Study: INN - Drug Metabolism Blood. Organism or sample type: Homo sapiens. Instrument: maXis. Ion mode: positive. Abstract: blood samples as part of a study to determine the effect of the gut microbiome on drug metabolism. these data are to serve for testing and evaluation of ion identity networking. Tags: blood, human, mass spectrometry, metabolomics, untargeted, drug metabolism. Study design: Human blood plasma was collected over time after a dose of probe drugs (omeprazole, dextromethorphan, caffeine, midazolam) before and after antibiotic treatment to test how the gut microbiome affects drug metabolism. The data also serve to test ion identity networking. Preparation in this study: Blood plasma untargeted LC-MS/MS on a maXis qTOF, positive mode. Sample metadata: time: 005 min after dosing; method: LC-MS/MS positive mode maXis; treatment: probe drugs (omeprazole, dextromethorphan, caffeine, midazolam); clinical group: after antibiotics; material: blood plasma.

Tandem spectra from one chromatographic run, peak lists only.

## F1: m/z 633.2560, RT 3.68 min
strong (>30%): 633.2521 299.1422
medium (5-30%): 429.1652 428.1616 301.1412 300.1425 287.1374 205.0987
weak (<5%): 615.6742 462.2097 460.3508 459.3394 427.1498 317.1170 315.1316 309.1415 309.1145 299.0976 282.1183 241.1379 190.0894 188.0707

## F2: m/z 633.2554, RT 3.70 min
strong (>30%): 633.2563 299.1400
medium (5-30%): 429.1667 333.1429 328.1458 300.1346
weak (<5%): 631.2302 469.8590 460.3423 441.3402 435.1539 407.2436 399.1330 298.1313 296.7206 287.1309 255.1179 229.1039 205.0990 199.0810 186.1306 157.1665

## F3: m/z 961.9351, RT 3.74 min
strong (>30%): 702.3393 416.2129 288.1595 270.1449 251.1015 230.1126 147.0784 136.0759 120.0814 86.0954
medium (5-30%): 920.9761 703.3491 494.2587 440.2083 438.2055 417.2230 398.1944 382.2087 269.1148 248.1311 248.1084 223.1092

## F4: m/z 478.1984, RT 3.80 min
strong (>30%): 478.1974 460.1994 297.1237
medium (5-30%): 462.1990 461.1824 451.2094 450.2087 432.8618 415.1897 412.8058 353.6666 337.0528 325.1388 303.7871 299.1494 289.1011 271.1097 269.1163 198.2378 194.0743 144.0099 135.0048

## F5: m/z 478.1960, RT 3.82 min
strong (>30%): 478.1953 460.1859 450.2060
medium (5-30%): 451.2134 449.2563 430.4068 402.0327 369.7967 359.1438 344.1419 326.1187 301.1259 299.1400 297.1258 285.1192 269.1252 267.1113 264.1250 238.1045 194.0811 178.8948 160.0760

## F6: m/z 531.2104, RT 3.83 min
strong (>30%): 356.1937 355.1890
medium (5-30%): 491.2800 485.2182 474.1953 447.2021 445.1571 428.2310 427.1429 408.3318 373.1950 362.8513 357.0461 355.0991 310.1864 309.1824 306.2037 244.9176 240.1630 217.0365 167.1770 121.8951

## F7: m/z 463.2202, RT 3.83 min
strong (>30%): 287.2017 205.1229 191.1081 141.0179
medium (5-30%): 367.1401 288.2033 285.1879 245.1539 217.1208 192.1107 159.0275 149.0606
weak (<5%): 428.2128 409.2136 381.1629 287.1166 281.1173 219.1359 206.1277 185.0948 163.0792 113.0248

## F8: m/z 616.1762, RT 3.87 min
strong (>30%): 616.1776
medium (5-30%): 614.1883 558.1610 557.1628 498.1548
weak (<5%): 609.9264 584.2260 581.2368 578.1983 522.8253 499.1594 496.2492 483.1205 482.9679 480.2185 472.5103 395.9551 299.1411 298.1313 206.9776 197.1071 80.0538

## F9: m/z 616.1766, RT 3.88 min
strong (>30%): 616.1769
medium (5-30%): 614.1774 557.1614 498.1499
weak (<5%): 600.2563 599.2655 575.1952 559.1694 558.1635 555.1639 499.1479 497.1719 478.1866 462.2086 454.2071 447.6895 419.7266 384.1966 353.9511 349.0101 300.1405 290.9253

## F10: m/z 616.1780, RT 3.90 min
strong (>30%): 616.1771
medium (5-30%): 614.1823 558.1653 557.1635 498.1506
weak (<5%): 614.1243 559.1632 555.1620 500.1557 499.1522 497.1451 496.1644 483.1464

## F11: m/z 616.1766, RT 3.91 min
strong (>30%): 616.1769
medium (5-30%): 614.1823 558.1644 557.1644 498.1507
weak (<5%): 599.2437 559.1624 555.1694 499.1551 497.1494 478.1963

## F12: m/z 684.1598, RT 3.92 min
strong (>30%): 657.1733 656.1671
medium (5-30%): 667.2841 639.3602 639.0472 637.1503 617.9171 594.1859 576.7772 558.6115 521.1330 489.3072 454.9597 400.1812 262.9237 238.1434 217.1015 176.0836 167.1762 130.0650 120.0818 107.0366

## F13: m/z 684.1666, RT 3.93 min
strong (>30%): 657.1724 656.1719
medium (5-30%): 676.2060 658.1711 654.1912 643.0676 604.5503 594.1583 586.1409 584.2552 543.2732 536.0121 525.2745 522.1461 521.1479 459.1454 413.8013 344.1300 329.1985 323.6958 269.2096 175.0292

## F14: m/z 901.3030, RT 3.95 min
strong (>30%): 616.1774
medium (5-30%): 894.3538 890.2680 860.9513 860.5339 850.5195 846.7821 840.5742 828.4518 753.3063 729.0075 645.3245 634.1806 617.1857 295.1463 278.1451 196.0591 168.0647
weak (<5%): 820.6829 749.7194 474.2650 229.1027

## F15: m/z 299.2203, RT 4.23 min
strong (>30%): 299.2182 282.2787
medium (5-30%): 291.1350 283.1044 267.2487 267.1354 264.9813 263.2068 247.1250 236.8904 234.9004 233.8828 229.0197 226.1070 123.1231

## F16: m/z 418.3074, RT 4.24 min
strong (>30%): 418.3116
medium (5-30%): 416.3153 416.1117 411.9533 380.8141 370.8104 356.3082 347.8452 342.9110 341.2915 303.2363 290.0834 281.1364 275.2030 270.1145 256.2131 243.1750 219.8122 161.1337 152.0209 145.1043 118.9752

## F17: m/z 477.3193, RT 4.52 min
strong (>30%): 477.3240
medium (5-30%): 475.2766 445.3278 444.3374 437.1985 414.3070 395.7047 392.7302 377.3232 367.1832 352.1277 326.7268 321.2252 296.0376 288.2394 287.1357 244.8567 221.1472 203.0111 194.0783 151.1485 80.9470

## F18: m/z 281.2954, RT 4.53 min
strong (>30%): 281.2960
medium (5-30%): 259.8872 236.8875 235.8846 226.8999 217.8772 215.9289 214.8999 213.8873 204.0313 194.9339 184.9841 165.0180 156.8858 151.0096 120.0891 97.0986 83.0835
weak (<5%): 213.9239

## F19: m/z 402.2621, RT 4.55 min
strong (>30%): 402.2652
medium (5-30%): 365.9945 357.2573 356.2646 323.8679 283.2707 135.9729 117.9618
weak (<5%): 377.1919 367.2077 329.2840 323.1834 308.9535 287.7080 287.1832 285.2703 270.1903 269.1976 258.9505 239.9751 231.2064 159.0983

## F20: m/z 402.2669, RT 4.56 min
strong (>30%): 402.2644
medium (5-30%): 385.3157 383.0532 378.9960 378.0031 368.3157 359.1649 356.2679 355.8741 337.8207 327.1650 300.2033 287.1746 283.2578 254.0582 244.1449 217.1078 199.0764 158.0999
weak (<5%): 289.1991 223.0448 159.1039

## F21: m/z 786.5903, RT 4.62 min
strong (>30%): 184.0746
medium (5-30%): 783.5712 756.3187 747.7050 733.8015 726.0031 696.9327 652.8464 647.1570 573.6317 506.3880 505.9064 446.1973 390.8897 355.1977 342.2572 316.1333 277.1225 211.1252 190.9005 185.1696 120.0836

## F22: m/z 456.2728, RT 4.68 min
strong (>30%): 456.2755
medium (5-30%): 439.3372 437.2035 427.1480 411.2956 410.2605 394.2700 389.7039 383.0416 373.3322 371.3039 368.2221 340.1882 331.2653 328.1963 314.1779 283.8235 283.2672 277.2080 233.1870 219.1320 137.1346

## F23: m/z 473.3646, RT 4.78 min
strong (>30%): 471.3475 471.3059 471.2357 456.3375 455.3434 437.3440 421.3226 379.2730 377.2715 364.1379 299.2363 249.0126 231.1328 227.1301 208.1280 194.9424 163.1516 155.1105 154.9968 136.1230 109.1010 102.0672

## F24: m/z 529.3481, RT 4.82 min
strong (>30%): 529.3470 307.1873 289.1811
medium (5-30%): 527.3371 526.3257 491.3858 470.7262 458.8139 445.7207 431.6628 393.1703 308.1866 308.1251 307.2808 279.1149 273.1886 265.2495 249.1870 195.0655 185.0120 167.1035 135.1121

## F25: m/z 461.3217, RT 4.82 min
strong (>30%): 461.3283 459.3123 427.3293
medium (5-30%): 450.2034 446.3279 445.3399 441.2013 429.3364 428.3224 425.3050 424.2103 423.2553 377.1724 365.3199 360.2346 343.2666 321.2393 301.2173 263.2025 181.1223 161.1320 133.0997

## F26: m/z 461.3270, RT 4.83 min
strong (>30%): 461.3267
medium (5-30%): 459.3150 446.3398 445.3317 427.3128 401.3413 399.3280 361.2245 341.2521 323.2194 295.7426 291.9944 289.2136 269.2303 253.1944 252.1123 199.1447 175.1470 165.0911 157.1005 153.1320 107.0887

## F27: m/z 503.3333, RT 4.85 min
strong (>30%): 503.3382
medium (5-30%): 501.4218 501.3225 501.2906 500.3392 471.3523 469.3418 401.3394 388.8547 376.3257 371.1821 333.1534 305.2427 290.1791 284.1886 283.2004 283.1493 249.1877 238.1486 188.0919 185.1273 163.1453

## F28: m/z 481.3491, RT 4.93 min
strong (>30%): 481.3536 479.3692
medium (5-30%): 478.3329 448.3590 401.3486 367.2587 350.2364 339.8253 339.2495 332.0284 305.2375 294.0964 291.2012 237.1265 209.1453 197.1473 176.9545 159.1122 135.1145 121.0971 117.0624 81.0702

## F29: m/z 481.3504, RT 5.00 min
strong (>30%): 481.3545 339.2510
medium (5-30%): 479.3760 479.3432 479.2405 467.3701 465.3561 463.3555 449.3626 431.3518 423.3543 413.3460 403.3521 261.2602 133.0990
weak (<5%): 411.3228 333.2803 323.0951 309.2343 299.2553 195.0042 96.0876

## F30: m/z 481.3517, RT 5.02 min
strong (>30%): 481.3525
medium (5-30%): 479.3622 479.3317 479.2521 467.3720 461.3297 389.3442 385.3511 340.2483 339.2524 337.2363 331.2596 321.2454 307.2616 289.2170 281.2504 184.8867 163.1462 155.1424 135.0570 119.0858 97.0913

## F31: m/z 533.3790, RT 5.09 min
strong (>30%): 533.3818 531.3658
medium (5-30%): 531.3139 469.2572 381.2840 337.2411 307.1894 294.2415
weak (<5%): 518.3839 500.3741 499.3774 497.3412 405.2346 388.3612 377.2565 373.2874 371.2541 361.2323 347.7831 187.1087 161.0986 121.0654

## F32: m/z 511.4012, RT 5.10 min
strong (>30%): 509.3794
medium (5-30%): 511.3992 509.3166 509.2568 508.3743 492.3873 491.3774 475.3721 458.3734 455.3535 431.3514 381.2617 351.2549 339.2560 335.2986 321.2423 315.2297 299.2369 269.2137 249.0397 157.0874 151.1131

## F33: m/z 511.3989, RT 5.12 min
strong (>30%): 509.3898 493.3869 492.3710 491.3791 474.3697 473.3581 377.3054 349.3083 340.2519 339.2512 247.1648
medium (5-30%): 392.3628 353.2611 338.2477 333.2369 329.2434 323.1587 270.2330 261.2609 239.1819 223.1622 203.1922

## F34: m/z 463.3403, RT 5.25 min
strong (>30%): 463.3406 183.1006
medium (5-30%): 461.3238 303.2303 247.1661 239.1624 211.1313 209.1174 184.1035
weak (<5%): 447.3341 431.3623 429.3439 321.2408 304.2318 301.2151 293.2102 275.2007 273.1863 237.1418 181.0862 165.0905 149.1308

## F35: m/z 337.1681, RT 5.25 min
strong (>30%): 337.1684
medium (5-30%): 335.1533 243.0529 241.0728 239.0593 225.0443 217.0394 211.0285 205.0280 203.0256 201.0008 199.0276 199.0038 193.0554 189.0065 185.0099 183.0420 183.0004 174.9924 170.9973 167.0367 155.0148

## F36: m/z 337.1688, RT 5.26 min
strong (>30%): 337.1708
medium (5-30%): 335.1564 239.0586 225.0423 221.0846 217.0433 213.0447 213.0225 211.0282 203.0268 201.0177 199.0273 198.9996 193.0570 191.0027 189.0040 181.0497 174.9946 170.9950 169.0146 167.0366 143.0034

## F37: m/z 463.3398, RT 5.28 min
strong (>30%): 463.3425 303.2328 183.1004
medium (5-30%): 461.3539 461.3274 445.3355 419.3505 413.3470 411.3247 404.3289 383.3307 307.2667 304.2374 265.1719 245.1562 237.1502 221.1533 209.1120 196.1014 184.1047 163.1532 163.1143

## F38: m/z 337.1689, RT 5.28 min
strong (>30%): 337.1695
medium (5-30%): 335.1516 267.0915 241.0592 239.0583 229.0385 227.0415 225.0449 217.0362 215.0257 209.0837 201.0264 199.0258 198.9989 189.0052 185.0117 181.0240 171.0292 170.9963 167.0365 165.0199 155.0103

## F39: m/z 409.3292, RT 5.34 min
strong (>30%): 409.3312
medium (5-30%): 407.3690 407.2370 389.3371 352.1826 344.3088 338.1569 295.1449 249.1830 223.2057 213.1685 169.0016 139.1499 127.1469
weak (<5%): 407.3141 391.3231 357.3242 330.1287 317.8535 273.0233 141.1778 95.0870

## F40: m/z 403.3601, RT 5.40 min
strong (>30%): 403.3609
medium (5-30%): 401.3469 401.2601 396.9166 385.3438 384.3334 377.3495 319.2654 278.2248 223.1713 213.1618 209.0162 181.2010 175.1511 152.1189 149.1349 137.0990 127.1065 97.1017 95.0836 93.0696 83.0850

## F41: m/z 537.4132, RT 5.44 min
strong (>30%): 537.4147
medium (5-30%): 535.3992 535.3351 521.4160 503.4092 339.2574
weak (<5%): 534.3775 522.4271 485.4059 467.1268 391.3531 345.2806 319.2206 282.2842 280.2314 279.2347 277.2212 263.2342 255.1591 221.1541 189.1665 129.0530

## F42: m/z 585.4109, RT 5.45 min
strong (>30%): 585.4106 361.2345
medium (5-30%): 583.3926 583.2575 565.3846 362.2404 327.2288 297.1265
weak (<5%): 582.3761 566.3934 505.2893 505.2265 503.2710 363.2443 359.2198 337.2270 328.2329 301.2122 300.1388 299.1378 298.1216 269.1440

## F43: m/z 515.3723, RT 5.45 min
strong (>30%): 515.3707 513.3561 235.1316
medium (5-30%): 501.3904 499.3838 281.2530 263.2378 257.2496 239.2367 237.1499 233.1139 199.1710 163.1476 161.1298 123.1175 97.1036
weak (<5%): 512.5059 512.3409 375.2526 301.2229 299.2598 201.1879

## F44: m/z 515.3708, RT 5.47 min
strong (>30%): 515.3702 513.3556 235.1325
medium (5-30%): 263.1646 237.1484 236.1369 233.1130
weak (<5%): 403.3601 303.2351 301.2148 299.2624 281.2509 273.1813 271.1673 265.1772 247.1661 245.2246 245.1564 238.1501 199.1677 179.1425 163.1490

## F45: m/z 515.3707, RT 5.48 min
strong (>30%): 515.3710 513.3530 237.1475
medium (5-30%): 301.2174 263.1630 245.1536 238.1527 235.1317 233.1151
weak (<5%): 512.5011 501.3992 499.3820 495.3423 322.2457 303.2293 289.1770 273.1826 271.1719 265.1790 264.1703 261.1436 247.1689

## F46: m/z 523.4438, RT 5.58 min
strong (>30%): 505.4249 504.4159 503.4102 485.4004 467.3895
medium (5-30%): 521.4149 521.3508 520.4100 489.4250 487.4163 471.4214 469.4016 406.3746 391.3552 375.2855 349.3299 313.2543 279.2354 207.1747 168.1129 151.1116 111.1185

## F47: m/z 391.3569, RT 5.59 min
strong (>30%): 391.3593
medium (5-30%): 389.3040 389.2342 389.1264 375.3244 363.9786 359.2874 323.0890 307.2663 307.2371 266.2251 251.2006 249.2644 246.9913 197.1502 191.1448 185.1273 184.8858 182.9983 161.1367 138.0743 123.1163

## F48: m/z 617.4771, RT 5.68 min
strong (>30%): 617.4748 615.4606
weak (<5%): 615.6184 615.2807 614.4358 583.4865 581.3609 580.3459 577.3497 561.3553 540.0049 373.9669 339.2523 338.2381 337.2357 335.2186 319.2289 299.2467 290.9320 265.8471 186.9622 141.0584

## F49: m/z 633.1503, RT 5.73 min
strong (>30%): 633.1522 631.4559 630.2407
medium (5-30%): 631.3931 629.4714 615.4637 579.1263 478.1891 373.1046 372.0968 357.0684 354.2481 343.1032 335.2222 332.1031 331.1076 324.1056 323.1035 320.1135 306.0971 223.0630 140.0699

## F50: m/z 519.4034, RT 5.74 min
strong (>30%): 519.4045 517.3882 239.1635
medium (5-30%): 505.4271 503.4098 321.2462 303.2289 293.2109 240.1657 238.1526 237.1455 219.1398
weak (<5%): 501.3947 469.4034 391.2772 377.2642 322.2422 304.2350 241.1669 235.1383 169.1205 151.1176

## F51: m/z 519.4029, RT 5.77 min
strong (>30%): 519.4036 239.1627
medium (5-30%): 517.3867 377.2701 303.2307 240.1665 237.1484
weak (<5%): 503.4067 321.2444 304.2318 293.2056 257.1747 241.1717 238.1522

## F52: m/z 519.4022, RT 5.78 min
strong (>30%): 519.4041 239.1628
medium (5-30%): 517.3872 303.2302 240.1670
weak (<5%): 505.4250 503.4079 391.2809 377.2717 304.2321 257.1741 237.1471

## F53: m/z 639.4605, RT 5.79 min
strong (>30%): 639.4541
medium (5-30%): 637.4470 637.1568 605.2300 361.2377 359.2134 323.0997 306.1013
weak (<5%): 637.2097 621.4454 621.2331 582.1555 391.2003 363.2631 357.2038 355.2579 319.1495 302.0205 297.1149 165.1665 140.0667 124.0885

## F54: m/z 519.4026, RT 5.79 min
strong (>30%): 519.4029 239.1635
medium (5-30%): 517.3842 303.2307 240.1676
weak (<5%): 505.4278 503.4105 487.4226 485.3998 391.3541 377.2696 321.2413 304.2330 301.2108 257.1702 237.1481 181.1228 119.0879

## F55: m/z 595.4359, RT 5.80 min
strong (>30%): 595.4323 593.4762 592.4613 577.4861 559.4736
medium (5-30%): 578.4927 576.4680 575.4621 561.4932 560.4853 435.3480 405.3726 391.3572 375.3620 340.2558 337.1628 318.2157 280.2397 279.2340 203.1285 185.1177 169.1217

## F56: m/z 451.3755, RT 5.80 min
strong (>30%): 451.3749
medium (5-30%): 449.3656 163.1498
weak (<5%): 436.3285 435.3702 431.3306 406.3811 397.1983 389.3699 387.3760 362.3100 353.1949 263.2755 241.1952 221.1862 209.1184 166.1241 162.9067 153.1258 138.1270 135.1191 93.0671

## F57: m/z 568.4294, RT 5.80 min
strong (>30%): 568.4274 566.4163 477.3689 476.3670 157.1002
medium (5-30%): 565.5701 565.4301 485.2928 339.2592 338.2615 281.2494 226.1787 211.1470 209.1361 199.1427 197.1352 175.1458 173.1352 158.1075 145.1043 131.0863 121.1009

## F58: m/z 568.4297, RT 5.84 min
strong (>30%): 568.4273 476.3680
medium (5-30%): 566.4388 566.4084 565.5634 565.4375 478.3777 477.3689 339.2667 338.2596 279.2312 259.2053 175.1467 173.1335 161.1356 159.1191 157.1007 146.1047 145.1010 133.1019 120.0919 119.0852

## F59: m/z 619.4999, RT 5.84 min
strong (>30%): 619.4907 617.4762
medium (5-30%): 616.4671 339.2527 337.2360
weak (<5%): 540.0012 535.3259 340.2555 338.2393

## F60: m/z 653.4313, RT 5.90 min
strong (>30%): 653.4294 393.1961 391.1995
medium (5-30%): 651.4199 621.4560 564.3798 416.2314 394.2051 392.2075 389.1962 388.1996 376.1917 375.1858 374.1974 373.1869 371.1764 307.2758 299.1545 262.0336 259.1412 230.0456 200.0075

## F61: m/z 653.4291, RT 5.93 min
strong (>30%): 653.4216 393.1971 391.1991 373.1877
medium (5-30%): 651.4102 650.4185 621.4297 619.4330 395.1996 394.1949 392.1985 389.1800 375.1865 374.1930 371.1745 281.2473 243.0533 158.9752
weak (<5%): 386.1911 377.1793 355.1525 295.7878

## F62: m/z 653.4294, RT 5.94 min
strong (>30%): 653.4274 391.1998 373.1859
medium (5-30%): 651.4075 619.4390 393.1955 392.2033 389.1824 375.1851 374.1943 371.1706 262.0354 173.0125
weak (<5%): 395.2039 394.1932 375.2666 374.1301 357.1847 305.0707 279.2337 172.9880 170.9956

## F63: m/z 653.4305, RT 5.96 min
strong (>30%): 653.4270 393.1988 391.2006 373.1906
medium (5-30%): 651.4110 650.4952 650.4352 485.3635 395.1932 394.1999 392.2010 390.2140 375.1861 374.1960 371.1707 335.1534 299.2606 233.0539 232.0338 230.0462 173.0118
weak (<5%): 229.0605
